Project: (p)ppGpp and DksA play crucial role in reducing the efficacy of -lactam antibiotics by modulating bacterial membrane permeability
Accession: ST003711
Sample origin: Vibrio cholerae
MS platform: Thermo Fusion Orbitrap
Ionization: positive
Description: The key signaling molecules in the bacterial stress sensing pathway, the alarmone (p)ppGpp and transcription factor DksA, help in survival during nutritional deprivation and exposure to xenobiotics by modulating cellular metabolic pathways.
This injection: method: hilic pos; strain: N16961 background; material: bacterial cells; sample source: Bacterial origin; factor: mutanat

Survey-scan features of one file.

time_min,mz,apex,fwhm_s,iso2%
10.21,127.087,5.7e3,69,-
10.24,306.774,1.3e4,472,-
10.24,352.762,6.5e3,142,-
10.24,269.248,5.5e3,18,-
10.24,372.319,5.4e3,114,-
10.27,380.673,6.5e3,21,-
10.30,277.265,2.2e4,174,-
10.30,484.254,5.7e3,89,-
10.30,486.650,5.6e3,32,-
10.39,460.626,5.8e3,247,-
10.42,141.005,6.0e3,137,-
10.45,334.790,8.6e3,298,-
10.48,195.123,1.1e4,27,-
10.51,263.249,9.7e3,112,-
10.51,276.253,8.2e3,16,-
10.51,231.159,6.0e3,18,-
10.54,596.703,6.0e3,172,-
10.57,115.050,5.7e3,55,-
10.60,450.721,6.3e3,51,-
10.60,318.843,5.9e3,28,-
10.60,101.071,5.4e3,16,-
10.63,611.185,6.1e3,46,-
10.63,148.061,5.7e3,43,-
10.63,390.770,5.6e3,23,-
10.65,203.223,5.9e4,616,-
10.65,172.153,8.8e3,360,-
10.65,125.107,6.6e3,174,-
10.68,175.133,1.2e4,21,-
10.68,482.656,5.8e3,114,-
10.68,110.060,5.5e3,78,-
10.74,158.173,1.2e4,37,-
10.74,269.211,1.0e4,57,-
10.74,572.677,6.8e3,121,-
10.74,392.658,6.1e3,78,-
10.77,145.097,5.4e3,12,-
10.80,408.723,7.5e3,204,-
10.83,176.093,6.3e3,53,-
10.89,410.720,8.0e3,288,-
10.92,194.118,4.1e4,98,-
10.92,276.832,8.0e3,224,-
10.92,168.123,5.8e3,64,-
10.98,84.081,6.1e3,91,-
10.98,144.102,5.4e3,44,-
11.07,195.123,9.2e3,30,-
11.10,484.653,7.3e3,34,-
11.10,374.744,7.0e3,174,-
11.13,366.731,8.3e3,179,-
11.13,172.851,7.9e3,362,-
11.16,458.629,8.1e3,348,-
11.16,73.065,5.7e3,23,-
11.16,388.342,5.6e3,52,-
11.19,268.104,6.4e3,138,-
11.19,262.978,5.7e3,197,-
11.22,355.011,6.7e3,64,-
11.22,538.162,5.4e3,32,-
11.28,139.148,1.3e4,768,-
11.28,263.249,9.3e3,11,-
11.31,178.873,4.2e4,781,-
11.31,380.707,5.8e3,153,-
11.31,298.221,5.4e3,16,-
11.34,308.772,8.9e3,121,-
11.37,226.159,5.5e3,131,-
11.40,570.680,5.9e3,339,-
11.43,312.761,6.0e3,131,-
11.45,306.264,5.7e3,522,-
11.48,195.123,1.1e4,12,-
11.48,584.609,5.6e3,82,-
11.54,114.893,6.6e4,584,-
11.54,194.118,3.9e4,110,-
11.54,416.215,6.2e3,43,-
11.54,368.862,5.9e3,18,-
11.57,520.629,5.4e3,50,-
11.57,153.091,5.4e3,37,-
11.63,257.248,9.7e3,14,-
11.66,610.633,6.5e3,16,-
11.66,115.050,5.9e3,12,-
11.66,394.347,5.7e3,80,-
11.72,175.133,1.4e4,140,-
11.72,176.093,6.5e3,50,-
11.75,94.930,6.6e4,241,-
11.75,195.123,9.7e3,23,-
11.75,169.122,6.4e3,50,-
11.84,181.028,6.0e4,584,-
11.84,132.150,5.4e3,213,-
11.93,376.788,6.1e3,335,-
11.93,127.087,5.4e3,101,-
11.96,138.920,5.5e3,67,-
11.99,227.175,6.2e3,35,-
12.02,160.046,5.5e3,25,-
12.05,115.095,6.4e4,140,-
12.05,406.744,5.6e3,73,-
12.08,195.123,1.1e4,12,-
12.08,252.805,9.9e3,403,-
12.11,263.249,1.0e4,220,-
12.11,408.626,6.8e3,158,-
12.11,572.677,6.6e3,126,-
12.11,378.681,5.9e3,252,-
12.16,195.123,9.5e3,7,-
12.22,252.863,6.3e3,126,-
12.25,388.720,5.9e3,153,-
12.28,334.303,7.4e3,580,-
12.34,350.764,1.2e4,201,-
12.34,101.096,7.0e3,178,-
12.40,179.128,5.4e3,62,-
12.43,268.831,1.1e4,383,-
12.46,182.032,5.6e3,11,-
12.49,195.123,9.9e3,21,-
12.52,484.556,7.1e3,140,-
12.52,562.627,6.4e3,225,-
12.52,188.128,5.4e3,58,-
12.58,124.024,9.0e3,188,-
12.58,450.721,6.6e3,131,-
12.58,246.790,6.3e3,194,-
12.61,452.322,7.3e3,502,-
12.64,96.928,1.3e4,827,-
12.67,123.055,3.1e4,344,-
12.67,86.060,8.0e3,440,-
12.70,306.740,5.6e3,92,-
12.76,426.694,8.2e3,108,-
12.78,247.227,2.4e4,648,-
12.78,402.668,7.1e3,255,-
12.78,340.686,6.9e3,495,-
12.81,199.206,1.1e4,545,-
12.84,434.747,6.3e3,55,-
12.90,326.851,7.4e3,149,-
12.96,314.788,9.5e3,112,-
13.02,388.342,7.3e3,320,-
13.08,284.805,6.1e3,131,-
13.14,195.123,1.1e4,23,-
13.14,227.175,6.4e3,68,-
13.14,289.141,6.2e3,48,-
13.20,232.842,1.3e4,458,-
13.20,282.279,8.2e3,128,-
13.20,392.652,6.0e3,210,-
13.20,421.322,5.5e3,130,-
13.23,195.123,9.4e3,13,-
13.29,203.081,2.8e4,7,-
13.29,203.085,1.7e4,130,-
13.32,392.658,6.2e3,117,-
13.32,310.820,5.9e3,133,-
13.35,176.093,6.5e3,69,-
13.35,406.744,5.8e3,87,-
13.38,334.865,5.8e3,162,-
13.38,414.618,5.6e3,103,-
13.44,175.133,1.1e4,25,-
13.44,195.123,9.1e3,7,-
13.44,132.150,5.8e3,55,-
13.47,328.736,7.0e3,103,-
13.50,160.045,5.7e3,9,-
13.50,209.154,5.6e3,112,-
13.50,380.707,5.4e3,147,-
13.53,199.192,7.1e3,403,-
13.56,183.061,1.2e4,422,-
13.56,374.686,7.4e3,32,-
13.59,684.203,7.3e3,383,-
13.59,408.626,5.5e3,183,-
13.59,141.066,5.4e3,14,-
13.67,195.123,9.4e3,19,-
13.67,374.744,6.5e3,156,-
13.70,520.629,6.2e3,18,-
13.73,146.165,1.7e4,589,-
13.76,175.133,1.2e4,58,-
13.79,280.276,6.6e3,48,-
13.79,236.831,5.6e3,154,-
13.82,558.585,5.6e3,27,-
13.85,174.113,6.1e3,266,-
13.91,195.123,8.8e3,7,-
13.97,129.102,5.7e3,69,-
14.00,289.141,5.8e3,85,-
14.00,331.045,5.7e3,60,-
14.06,196.952,1.5e4,513,-
14.06,223.097,8.1e3,214,-
14.09,572.677,7.4e3,62,-
14.15,195.123,1.0e4,9,-
14.15,266.839,6.7e3,265,-
14.15,374.744,6.1e3,80,-
14.15,213.847,6.0e3,87,-
14.24,87.044,5.4e3,35,-
14.29,202.056,5.7e3,28,-
14.32,388.720,6.2e3,99,-
14.38,195.123,1.1e4,18,-
14.38,127.112,6.2e3,18,-
14.44,277.265,2.7e4,413,-
14.44,268.104,6.3e3,222,-
14.44,110.060,5.4e3,76,-
14.56,123.055,3.3e4,124,-
14.56,185.117,6.2e3,257,-
14.59,458.629,6.5e3,192,-
14.59,174.160,5.9e3,53,-
14.62,150.027,6.4e3,312,-
14.65,276.253,9.7e3,146,-
14.65,424.697,7.0e3,174,-
14.65,169.122,5.9e3,108,-
14.71,195.123,9.4e3,18,-
14.71,270.885,7.7e3,85,-
14.71,155.143,7.4e3,83,-
14.74,294.929,2.6e4,490,-
14.74,444.405,8.0e3,229,-
14.77,176.093,7.4e3,32,-
14.89,345.087,5.7e3,16,-
14.92,175.133,1.1e4,35,-
14.92,143.082,5.8e3,121,-
14.97,195.123,1.1e4,12,-
14.97,282.279,7.4e3,9,-
15.15,562.627,5.9e3,149,-
15.15,179.128,5.7e3,78,-
15.15,235.190,5.6e3,296,-
15.21,217.107,2.0e4,623,-
15.21,572.677,6.2e3,14,-
15.24,450.616,5.5e3,9,-
15.30,372.319,6.8e3,113,-
15.33,546.653,6.1e3,83,-
15.33,538.163,5.8e3,21,-
15.33,392.658,5.5e3,101,-
15.36,142.035,1.6e4,699,-
15.45,141.164,1.9e4,756,-
15.45,199.039,1.7e4,488,-
15.45,278.956,9.5e3,414,-
15.45,114.066,7.0e3,468,-
15.45,200.184,5.5e3,128,-
15.48,195.123,1.2e4,23,-
15.48,72.045,5.7e3,81,-
15.51,201.026,7.1e3,264,-
15.54,175.133,1.2e4,30,-
15.57,183.138,6.6e3,161,-
15.57,212.842,5.5e3,37,-
15.57,129.102,5.5e3,183,-
15.60,289.141,6.3e3,69,-
15.62,180.159,1.3e4,490,-
15.62,306.243,6.8e3,222,-
15.62,137.107,6.0e3,305,-
15.68,195.123,1.0e4,12,-
15.77,368.862,6.1e3,259,-
15.80,276.253,8.4e3,16,-
15.83,469.277,8.3e3,169,-
15.83,170.118,5.6e3,55,-
15.86,263.249,8.9e3,53,-
15.89,195.123,1.0e4,11,-
15.89,202.107,5.7e3,21,-
15.92,213.149,5.4e3,21,-
15.95,374.686,6.4e3,124,-
15.95,115.088,5.8e3,248,-
15.98,158.013,5.8e4,483,-
16.01,195.123,1.2e4,11,-
16.04,159.113,1.2e4,433,-
16.04,125.107,6.4e3,39,-
16.07,466.149,8.0e3,27,-
16.13,278.952,1.5e4,445,-
16.13,221.154,8.5e3,218,-
16.16,107.070,2.2e4,742,-
16.16,448.117,5.5e3,85,-
16.19,123.055,3.4e4,71,-
16.22,173.117,5.9e3,121,-
16.22,253.216,5.9e3,69,-
16.27,209.154,6.7e3,268,-
16.33,320.316,5.6e3,184,-
16.39,122.089,7.5e3,348,-
16.42,175.133,1.2e4,25,-
16.42,227.201,9.3e3,195,-
16.42,263.249,8.4e3,25,-
16.45,200.023,8.2e4,410,-
16.45,199.169,6.2e4,220,-
16.45,153.091,6.0e3,282,-
16.45,355.012,5.6e3,16,-
16.51,163.133,8.4e4,600,-
16.51,115.095,7.3e4,296,-
16.57,420.319,3.4e4,717,-
16.57,310.820,6.1e3,202,-
16.60,98.071,5.7e3,46,-
16.63,195.123,1.4e4,25,-
16.63,177.112,5.8e3,51,-
16.66,123.055,3.7e4,73,-
16.66,97.101,5.9e3,76,-
16.69,132.066,1.0e4,390,-
16.69,86.060,8.1e3,296,-
16.69,484.076,6.7e3,133,-
16.75,298.221,5.4e3,76,-
16.78,195.123,1.0e4,11,-
16.81,226.159,8.6e3,46,-
16.84,94.930,6.5e4,160,-
16.84,274.246,5.7e3,62,-
16.84,372.319,5.6e3,71,-
16.84,128.107,5.6e3,101,-
16.86,175.133,1.3e4,82,-
16.86,141.005,6.7e3,92,-
16.86,332.811,6.2e3,190,-
16.86,195.088,5.8e3,193,-
16.86,132.150,5.7e3,64,-
16.92,176.093,6.7e3,39,-
16.92,570.680,5.4e3,28,-
16.95,71.086,1.8e4,747,-
16.95,263.249,1.0e4,57,-
16.95,537.166,6.6e3,186,-
16.95,262.978,5.4e3,135,-
16.98,136.022,3.5e4,428,-
16.98,241.216,9.6e3,380,-
16.98,181.122,6.1e3,69,-
17.01,79.021,4.3e4,220,-
17.01,195.123,1.0e4,12,-
17.04,126.055,7.4e3,250,-
17.04,394.347,6.0e3,124,-
17.04,143.082,5.9e3,53,-
17.07,276.253,8.5e3,27,-
17.07,236.113,5.7e3,135,-
17.10,345.087,6.3e3,169,-
17.10,176.092,6.1e3,27,-
17.13,199.169,6.6e4,60,-
17.13,171.138,1.7e4,261,-
17.16,116.017,1.5e4,396,-
17.16,452.322,7.3e3,170,-
17.16,195.977,6.2e3,162,-
17.16,227.175,5.9e3,202,-
17.19,483.076,1.8e4,351,-
17.19,164.136,1.1e4,272,-
17.19,392.658,6.6e3,57,-
17.22,104.071,1.2e4,229,-
17.22,207.174,8.6e3,197,-
17.22,109.101,6.7e3,280,-
17.22,95.060,6.0e3,151,-
17.25,75.055,9.6e3,233,-
17.25,167.107,9.0e3,238,-
17.28,136.105,1.3e4,735,-
17.34,195.123,9.9e3,23,-
17.34,253.180,5.7e3,206,-
17.34,190.107,5.6e3,146,-
17.37,386.694,5.9e3,64,-
17.37,104.079,5.8e3,52,-
17.37,98.071,5.4e3,34,-
17.40,466.140,2.5e4,204,-
17.40,310.820,5.9e3,29,-
17.46,122.081,8.8e4,589,-
17.46,83.086,7.4e3,78,-
17.49,320.840,5.8e3,48,-
17.52,276.253,1.1e4,14,-
17.55,140.002,9.3e4,115,-
17.55,219.174,7.9e3,231,-
17.58,163.133,7.8e4,13,-
17.58,184.046,2.4e4,305,-
17.58,176.023,1.2e4,341,-
17.58,127.112,7.1e3,128,-
17.58,272.258,7.0e3,183,-
17.58,122.060,6.4e3,298,-
17.58,230.175,5.7e3,25,-
17.58,217.180,5.4e3,32,-
17.61,200.023,7.4e4,112,-
17.61,149.023,5.6e4,598,-
17.61,305.252,1.9e4,284,-
17.61,195.123,1.3e4,18,-
17.61,125.071,8.9e3,264,-
17.61,138.136,5.5e3,105,-
17.67,122.081,8.6e4,13,-
17.67,447.117,2.2e4,162,-
17.70,127.075,7.0e3,234,-
17.73,114.066,1.2e4,25,-
17.76,466.149,7.1e3,55,-
17.76,157.086,6.8e3,199,-
17.76,95.086,5.5e3,14,-
17.79,467.141,5.9e3,114,-
17.81,429.089,8.3e3,209,-
17.81,113.060,6.4e3,130,-
17.84,217.050,7.1e3,55,-
17.87,137.133,3.9e4,318,-
17.87,118.069,1.0e4,108,-
17.90,374.686,5.8e3,83,-
17.96,219.018,1.4e4,192,-
17.99,177.007,1.7e4,259,-
18.02,110.060,5.6e3,45,-
18.05,141.091,7.5e3,94,-
18.05,262.978,6.2e3,124,-
18.05,125.060,5.5e3,35,-
18.08,143.107,1.3e4,220,-
18.11,234.134,1.0e4,488,-
18.11,112.076,7.1e3,112,-
18.11,160.046,6.6e3,291,-
18.11,334.865,6.0e3,185,-
18.14,234.243,1.6e4,199,-
18.14,348.311,7.7e3,135,-
18.14,185.117,6.6e3,243,-
18.14,368.862,6.0e3,89,-
18.17,394.347,5.9e3,112,-
18.17,448.117,5.7e3,62,-
18.17,214.850,5.4e3,23,-
18.20,98.975,1.5e4,406,-
18.20,73.065,1.0e4,131,-
18.20,185.154,9.8e3,309,-
18.20,183.102,8.4e3,224,-
18.20,111.081,8.4e3,186,-
18.20,276.253,7.8e3,28,-
18.23,140.115,1.4e4,224,-
18.23,158.997,1.3e4,261,-
18.23,217.216,9.5e3,176,-
18.23,116.986,7.5e3,107,-
18.23,200.128,7.1e3,94,-
18.26,200.173,1.1e4,257,-
18.26,169.122,1.0e4,257,-
18.26,136.076,1.0e4,321,-
18.26,421.322,6.2e3,131,-
18.29,467.141,5.5e3,73,-
18.29,181.122,5.4e3,106,-
18.32,445.120,1.0e5,302,-
